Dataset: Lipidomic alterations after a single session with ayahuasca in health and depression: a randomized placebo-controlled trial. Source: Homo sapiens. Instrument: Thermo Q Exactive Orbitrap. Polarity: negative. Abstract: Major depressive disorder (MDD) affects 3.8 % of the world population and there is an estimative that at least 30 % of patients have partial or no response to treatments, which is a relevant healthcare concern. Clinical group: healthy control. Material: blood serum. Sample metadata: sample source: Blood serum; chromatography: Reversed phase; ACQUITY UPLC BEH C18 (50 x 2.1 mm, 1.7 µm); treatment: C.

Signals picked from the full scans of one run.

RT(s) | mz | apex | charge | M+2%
701 | 489.271 | 3.9e5 | - | -
701 | 787.828 | 3.1e5 | - | -
701 | 487.255 | 2.3e5 | - | -
701 | 459.224 | 2.2e5 | - | -
701 | 382.341 | 2.2e5 | - | -
701 | 369.265 | 2.1e5 | - | -
701 | 431.192 | 1.9e5 | - | -
701 | 670.574 | 1.7e5 | - | -
702 | 352.213 | 2.2e5 | - | -
702 | 101.061 | 2.2e5 | - | -
702 | 410.163 | 1.8e5 | - | -
702 | 275.114 | 1.8e5 | - | -
702 | 391.198 | 3.1e5 | - | -
702 | 801.843 | 2.0e5 | - | -
702 | 424.388 | 1.9e5 | - | -
702 | 300.081 | 1.9e5 | - | -
702 | 168.030 | 1.8e5 | - | -
702 | 195.103 | 1.7e5 | - | -
702 | 353.270 | 1.6e5 | - | -
703 | 208.016 | 2.1e5 | - | -
703 | 269.103 | 1.7e5 | - | -
704 | 405.213 | 3.2e5 | - | -
704 | 351.252 | 2.0e5 | - | -
704 | 471.260 | 1.9e5 | - | -
704 | 409.405 | 1.9e5 | - | -
705 | 394.173 | 3.6e5 | - | -
705 | 549.525 | 2.9e5 | - | -
705 | 475.291 | 1.9e5 | - | -
705 | 467.374 | 1.8e5 | - | -
705 | 337.142 | 1.7e5 | - | -
705 | 419.229 | 3.6e5 | - | -
705 | 303.145 | 3.4e5 | - | -
705 | 343.213 | 3.0e5 | - | -
705 | 413.327 | 2.2e5 | - | -
705 | 843.890 | 2.1e5 | - | -
705 | 387.239 | 2.1e5 | - | -
705 | 144.111 | 1.6e5 | - | -
706 | 461.276 | 3.0e5 | - | -
706 | 621.002 | 2.9e5 | - | -
706 | 125.097 | 2.4e5 | - | -
706 | 397.162 | 2.3e5 | - | -
706 | 231.124 | 2.0e5 | - | -
706 | 519.150 | 1.8e5 | - | -
707 | 429.213 | 3.5e5 | - | -
707 | 397.332 | 2.9e5 | - | -
707 | 245.140 | 2.8e5 | - | -
707 | 335.127 | 2.3e5 | - | -
707 | 282.252 | 2.0e5 | - | -
707 | 229.181 | 3.6e5 | - | -
707 | 285.171 | 3.2e5 | - | -
707 | 383.144 | 3.0e5 | - | -
707 | 241.071 | 2.3e5 | - | -
707 | 687.572 | 2.3e5 | - | -
707 | 227.054 | 2.1e5 | - | -
707 | 317.124 | 1.9e5 | - | -
707 | 287.223 | 1.8e5 | - | -
708 | 173.082 | 3.3e5 | - | -
708 | 457.245 | 3.2e5 | - | -
708 | 369.128 | 2.7e5 | - | -
708 | 369.265 | 2.6e5 | - | -
708 | 423.421 | 2.2e5 | - | -
708 | 464.016 | 2.0e5 | - | -
708 | 182.989 | 1.8e5 | - | -
709 | 403.270 | 3.8e5 | - | -
709 | 112.077 | 3.2e5 | - | -
709 | 127.040 | 2.8e5 | - | -
709 | 431.192 | 2.1e5 | - | -
709 | 126.093 | 1.9e5 | - | -
709 | 323.127 | 1.6e5 | - | -
710 | 419.265 | 4.1e5 | - | -
710 | 155.108 | 4.0e5 | - | -
710 | 139.077 | 2.7e5 | - | -
710 | 431.265 | 2.5e5 | - | -
710 | 385.223 | 2.3e5 | - | -
710 | 501.307 | 2.2e5 | - | -
710 | 257.212 | 3.9e5 | - | -
710 | 345.192 | 3.7e5 | - | -
710 | 399.239 | 2.9e5 | - | -
710 | 383.317 | 2.7e5 | - | -
710 | 187.010 | 2.7e5 | - | -
710 | 211.098 | 2.3e5 | - | -
710 | 297.171 | 2.3e5 | - | -
710 | 465.987 | 1.9e5 | - | -
710 | 267.233 | 1.8e5 | - | -
711 | 371.280 | 2.6e5 | - | -
711 | 485.309 | 2.4e5 | - | -
711 | 343.249 | 2.3e5 | - | -
711 | 418.215 | 2.2e5 | - | -
711 | 475.175 | 2.2e5 | - | -
711 | 477.325 | 2.0e5 | - | -
711 | 353.270 | 1.9e5 | - | -
712 | 473.275 | 3.5e5 | - | -
712 | 385.260 | 2.6e5 | - | -
712 | 320.110 | 2.4e5 | - | -
712 | 339.158 | 2.2e5 | - | -
712 | 200.174 | 2.9e5 | - | -
712 | 208.016 | 2.6e5 | - | -
713 | 343.176 | 4.1e5 | - | -
713 | 287.150 | 3.5e5 | - | -
713 | 301.202 | 3.3e5 | - | -
713 | 447.224 | 2.6e5 | - | -
713 | 381.169 | 2.3e5 | - | -
713 | 523.256 | 2.3e5 | - | -
713 | 391.234 | 2.2e5 | - | -
713 | 341.161 | 2.2e5 | - | -
713 | 381.132 | 2.0e5 | - | -
714 | 227.129 | 4.1e5 | - | -
714 | 329.233 | 3.4e5 | - | -
714 | 309.205 | 3.4e5 | - | -
714 | 355.286 | 2.9e5 | - | -
714 | 670.574 | 2.6e5 | - | -
714 | 495.442 | 2.4e5 | - | -
714 | 425.327 | 2.4e5 | - | -
714 | 116.929 | 2.3e5 | - | -
714 | 165.067 | 2.1e5 | - | -
714 | 206.155 | 2.1e5 | - | -
715 | 443.229 | 2.7e5 | - | -
715 | 380.157 | 2.3e5 | - | -
715 | 491.249 | 2.2e5 | - | -
715 | 618.298 | 2.2e5 | - | -
715 | 394.271 | 1.9e5 | - | -
715 | 150.002 | 1.9e5 | - | -
715 | 287.187 | 3.3e5 | - | -
715 | 375.239 | 3.1e5 | - | -
715 | 253.107 | 2.5e5 | - | -
715 | 313.175 | 2.5e5 | - | -
715 | 295.154 | 1.9e5 | - | -
716 | 433.209 | 3.9e5 | - | -
716 | 361.224 | 3.5e5 | - | -
716 | 473.282 | 3.5e5 | - | -
716 | 311.259 | 3.0e5 | - | -
716 | 533.296 | 2.3e5 | - | -
716 | 531.317 | 2.2e5 | - | -
716 | 214.190 | 2.0e5 | - | -
716 | 355.176 | 2.0e5 | - | -
716 | 451.379 | 1.9e5 | - | -
716 | 355.249 | 1.8e5 | - | -
717 | 338.240 | 2.7e5 | - | -
717 | 343.213 | 2.5e5 | - | -
717 | 166.087 | 2.4e5 | - | -
717 | 477.270 | 2.4e5 | - | -
717 | 267.124 | 2.3e5 | - | -
717 | 341.306 | 2.2e5 | - | -
717 | 494.224 | 1.9e5 | - | -
718 | 211.134 | 3.8e5 | - | -
718 | 313.275 | 3.0e5 | - | -
718 | 487.291 | 2.8e5 | - | -
718 | 661.549 | 2.7e5 | - | -
718 | 297.135 | 2.6e5 | - | -
718 | 323.127 | 1.9e5 | - | -
718 | 469.158 | 1.8e5 | - | -
718 | 381.205 | 1.6e5 | - | -
718 | 371.208 | 3.8e5 | - | -
718 | 127.077 | 3.3e5 | - | -
718 | 357.229 | 2.7e5 | - | -
718 | 401.255 | 2.7e5 | - | -
718 | 409.332 | 2.5e5 | - | -
718 | 247.119 | 2.3e5 | - | -
718 | 313.202 | 1.5e5 | - | -
719 | 296.066 | 3.1e5 | - | -
719 | 311.223 | 3.0e5 | - | -
719 | 517.302 | 3.0e5 | - | -
719 | 256.200 | 2.8e5 | - | -
719 | 233.103 | 2.2e5 | - | -
719 | 371.244 | 2.0e5 | - | -
720 | 429.249 | 3.6e5 | - | -
720 | 467.206 | 2.6e5 | - | -
720 | 353.342 | 2.3e5 | - | -
720 | 117.056 | 2.2e5 | - | -
720 | 269.103 | 2.1e5 | - | -
720 | 277.130 | 2.1e5 | - | -
720 | 397.162 | 2.0e5 | - | -
720 | 353.173 | 1.9e5 | - | -
720 | 417.250 | 3.8e5 | - | -
720 | 503.286 | 3.5e5 | - | -
720 | 294.179 | 3.4e5 | - | -
720 | 399.203 | 3.1e5 | - | -
720 | 325.142 | 2.4e5 | - | -
720 | 392.157 | 2.4e5 | - | -
720 | 241.072 | 2.3e5 | - | -
720 | 409.405 | 2.3e5 | - | -
720 | 371.280 | 2.1e5 | - | -
721 | 271.192 | 3.7e5 | - | -
721 | 305.176 | 3.3e5 | - | -
721 | 199.134 | 3.1e5 | - | -
721 | 323.221 | 3.1e5 | - | -
721 | 168.030 | 2.4e5 | - | -
721 | 413.255 | 2.1e5 | - | -
721 | 343.249 | 2.0e5 | - | -
721 | 478.229 | 1.8e5 | - | -
722 | 213.016 | 3.5e5 | - | -
722 | 187.061 | 2.5e5 | - | -
722 | 149.061 | 2.2e5 | - | -
722 | 351.158 | 1.9e5 | - | -
723 | 417.323 | 4.0e5 | - | -
723 | 325.239 | 3.7e5 | - | -
723 | 684.598 | 3.7e5 | - | -
723 | 283.155 | 3.5e5 | - | -
723 | 327.145 | 3.4e5 | - | -
723 | 383.317 | 2.6e5 | - | -
723 | 335.127 | 2.5e5 | - | -
723 | 537.489 | 1.8e5 | - | -
723 | 475.255 | 3.6e5 | - | -
723 | 313.175 | 3.3e5 | - | -
723 | 269.176 | 3.2e5 | - | -
723 | 523.256 | 3.1e5 | - | -
723 | 269.140 | 3.0e5 | - | -
723 | 377.218 | 2.9e5 | - | -
723 | 135.045 | 2.8e5 | - | -
723 | 327.218 | 2.8e5 | - | -
723 | 159.103 | 2.5e5 | - | -
723 | 351.252 | 2.5e5 | - | -
723 | 347.208 | 2.4e5 | - | -
723 | 382.341 | 2.3e5 | - | -
723 | 668.603 | 2.0e5 | - | -
723 | 395.353 | 1.9e5 | - | -
723 | 621.001 | 1.9e5 | - | -
723 | 355.213 | 1.8e5 | - | -
723 | 491.286 | 1.7e5 | - | -
724 | 367.285 | 3.1e5 | - | -
724 | 509.353 | 2.8e5 | - | -
724 | 519.149 | 2.4e5 | - | -
724 | 436.183 | 2.4e5 | - | -
724 | 195.103 | 2.3e5 | - | -
724 | 141.092 | 2.0e5 | - | -
724 | 169.051 | 1.9e5 | - | -
724 | 437.195 | 1.7e5 | - | -
725 | 303.182 | 4.0e5 | - | -
725 | 383.281 | 3.6e5 | - | -
725 | 366.271 | 3.6e5 | - | -
725 | 172.143 | 3.1e5 | - | -
725 | 283.228 | 3.0e5 | - | -
725 | 340.294 | 2.8e5 | - | -
725 | 141.023 | 2.7e5 | - | -
725 | 214.109 | 2.3e5 | - | -
725 | 445.208 | 2.8e5 | - | -
725 | 501.271 | 1.9e5 | - | -
726 | 215.165 | 3.7e5 | - | -
726 | 327.191 | 3.3e5 | - | -
726 | 257.176 | 2.8e5 | - | -
726 | 211.098 | 2.1e5 | - | -
727 | 213.113 | 3.5e5 | - | -
727 | 153.092 | 3.3e5 | - | -
727 | 459.224 | 2.7e5 | - | -
727 | 255.160 | 2.7e5 | - | -
727 | 471.260 | 2.6e5 | - | -
727 | 409.332 | 2.2e5 | - | -
727 | 353.199 | 1.8e5 | - | -
727 | 275.114 | 1.8e5 | - | -
728 | 319.176 | 3.4e5 | - | -
728 | 473.239 | 3.1e5 | - | -
728 | 313.130 | 3.0e5 | - | -
728 | 311.127 | 2.6e5 | - | -
728 | 243.197 | 2.6e5 | - | -
728 | 141.023 | 2.5e5 | - | -
728 | 231.124 | 2.5e5 | - | -
728 | 351.221 | 2.3e5 | - | -
728 | 101.061 | 2.3e5 | - | -
728 | 261.171 | 2.0e5 | - | -
728 | 317.124 | 1.9e5 | - | -
728 | 122.033 | 1.8e5 | - | -
728 | 660.554 | 3.9e5 | - | -
728 | 408.190 | 2.9e5 | - | -
728 | 253.144 | 2.6e5 | - | -
728 | 643.555 | 2.4e5 | - | -
728 | 380.157 | 2.1e5 | - | -
728 | 365.236 | 1.9e5 | - | -
728 | 245.176 | 1.8e5 | - | -
728 | 182.950 | 1.8e5 | - | -
729 | 385.187 | 2.8e5 | - | -
729 | 311.150 | 2.5e5 | - | -
729 | 233.103 | 2.3e5 | - | -
729 | 257.240 | 2.2e5 | - | -
729 | 487.291 | 2.0e5 | - | -
729 | 489.233 | 1.9e5 | - | -
729 | 313.202 | 1.7e5 | - | -
730 | 187.134 | 3.9e5 | - | -
730 | 341.270 | 3.8e5 | - | -
730 | 247.119 | 2.7e5 | - | -
730 | 371.280 | 2.6e5 | - | -
730 | 358.962 | 2.3e5 | - | -
730 | 475.175 | 2.3e5 | - | -
730 | 137.061 | 2.2e5 | - | -
730 | 419.240 | 2.0e5 | - | -
730 | 391.234 | 1.8e5 | - | -
730 | 575.343 | 1.7e5 | - | -
731 | 241.181 | 3.4e5 | - | -
731 | 373.223 | 2.9e5 | - | -
731 | 261.135 | 2.8e5 | - | -
731 | 501.307 | 2.4e5 | - | -
731 | 369.168 | 2.1e5 | - | -
731 | 369.192 | 2.1e5 | - | -
731 | 401.182 | 3.1e5 | - | -
731 | 422.302 | 2.7e5 | - | -
731 | 283.118 | 2.7e5 | - | -
731 | 396.147 | 2.7e5 | - | -
731 | 341.161 | 2.5e5 | - | -
731 | 277.129 | 2.2e5 | - | -
731 | 214.190 | 2.1e5 | - | -
731 | 670.574 | 1.9e5 | - | -
731 | 591.572 | 1.5e5 | - | -
732 | 453.395 | 3.1e5 | - | -
732 | 561.327 | 2.7e5 | - | -
732 | 267.124 | 2.5e5 | - | -
732 | 517.301 | 2.2e5 | - | -
732 | 533.296 | 2.1e5 | - | -
732 | 353.216 | 2.0e5 | - | -
733 | 397.332 | 2.5e5 | - | -
733 | 280.979 | 2.4e5 | - | -
733 | 353.173 | 2.4e5 | - | -
733 | 197.118 | 2.0e5 | - | -
733 | 153.023 | 1.7e5 | - | -
733 | 285.271 | 4.0e5 | - | -
733 | 371.171 | 4.0e5 | - | -
733 | 170.911 | 2.5e5 | - | -
733 | 343.140 | 2.3e5 | - | -
733 | 279.164 | 2.2e5 | - | -
733 | 343.249 | 1.9e5 | - | -
733 | 297.171 | 1.8e5 | - | -
733 | 330.164 | 1.8e5 | - | -
733 | 395.184 | 1.7e5 | - | -
733 | 328.184 | 1.7e5 | - | -
734 | 197.963 | 3.2e5 | - | -
734 | 194.989 | 2.4e5 | - | -
734 | 387.239 | 2.1e5 | - | -
734 | 509.252 | 1.9e5 | - | -
734 | 431.191 | 1.7e5 | - | -
734 | 292.192 | 1.6e5 | - | -
734 | 141.054 | 1.4e5 | - | -
735 | 313.239 | 3.7e5 | - | -
735 | 141.023 | 2.4e5 | - | -
735 | 257.240 | 2.3e5 | - | -
735 | 259.082 | 1.4e5 | - | -
736 | 266.152 | 3.5e5 | - | -
736 | 208.016 | 2.5e5 | - | -
736 | 394.271 | 2.0e5 | - | -
736 | 352.213 | 1.9e5 | - | -
736 | 206.995 | 3.2e5 | - | -
736 | 333.192 | 3.2e5 | - | -
736 | 353.306 | 2.6e5 | - | -
736 | 487.291 | 2.2e5 | - | -
736 | 475.291 | 1.9e5 | - | -
736 | 433.281 | 1.9e5 | - | -
736 | 515.323 | 1.8e5 | - | -
737 | 309.174 | 3.7e5 | - | -
737 | 198.114 | 3.0e5 | - | -
737 | 302.999 | 2.4e5 | - | -
737 | 131.071 | 2.2e5 | - | -
737 | 391.234 | 2.0e5 | - | -
737 | 282.252 | 2.0e5 | - | -
738 | 285.135 | 3.7e5 | - | -
738 | 325.201 | 3.1e5 | - | -
738 | 241.071 | 2.5e5 | - | -
738 | 355.176 | 2.5e5 | - | -
738 | 469.029 | 2.1e5 | - | -
738 | 126.092 | 2.0e5 | - | -
738 | 317.124 | 1.5e5 | - | -
738 | 457.281 | 2.9e5 | - | -
738 | 197.082 | 2.4e5 | - | -
738 | 313.275 | 2.2e5 | - | -
738 | 377.182 | 2.1e5 | - | -
738 | 397.224 | 1.9e5 | - | -
738 | 467.374 | 1.9e5 | - | -
738 | 228.041 | 1.8e5 | - | -
738 | 360.017 | 1.7e5 | - | -
739 | 433.244 | 4.0e5 | - | -
739 | 211.098 | 2.1e5 | - | -
739 | 355.213 | 2.1e5 | - | -
739 | 165.067 | 2.1e5 | - | -
739 | 291.145 | 1.8e5 | - | -
739 | 443.302 | 1.6e5 | - | -
740 | 141.023 | 2.3e5 | - | -
740 | 392.156 | 1.9e5 | - | -
740 | 380.158 | 1.7e5 | - | -
741 | 387.166 | 3.0e5 | - | -
741 | 351.158 | 2.6e5 | - | -
741 | 139.077 | 2.5e5 | - | -
741 | 341.161 | 2.3e5 | - | -
741 | 661.548 | 2.7e5 | - | -
741 | 489.191 | 1.8e5 | - | -
741 | 257.052 | 1.7e5 | - | -
742 | 447.272 | 2.5e5 | - | -
742 | 339.158 | 2.3e5 | - | -
742 | 419.265 | 2.3e5 | - | -
742 | 287.045 | 2.3e5 | - | -
742 | 144.111 | 2.2e5 | - | -
742 | 203.030 | 2.2e5 | - | -
742 | 509.354 | 2.1e5 | - | -
742 | 489.233 | 1.7e5 | - | -
743 | 229.144 | 3.8e5 | - | -
743 | 264.161 | 2.5e5 | - | -
743 | 385.260 | 2.4e5 | - | -
743 | 207.066 | 1.9e5 | - | -
743 | 371.280 | 1.7e5 | - | -
744 | 418.215 | 2.4e5 | - | -
744 | 255.088 | 2.4e5 | - | -
744 | 287.994 | 2.4e5 | - | -
744 | 478.230 | 1.9e5 | - | -
744 | 423.421 | 1.9e5 | - | -
744 | 503.249 | 1.7e5 | - | -
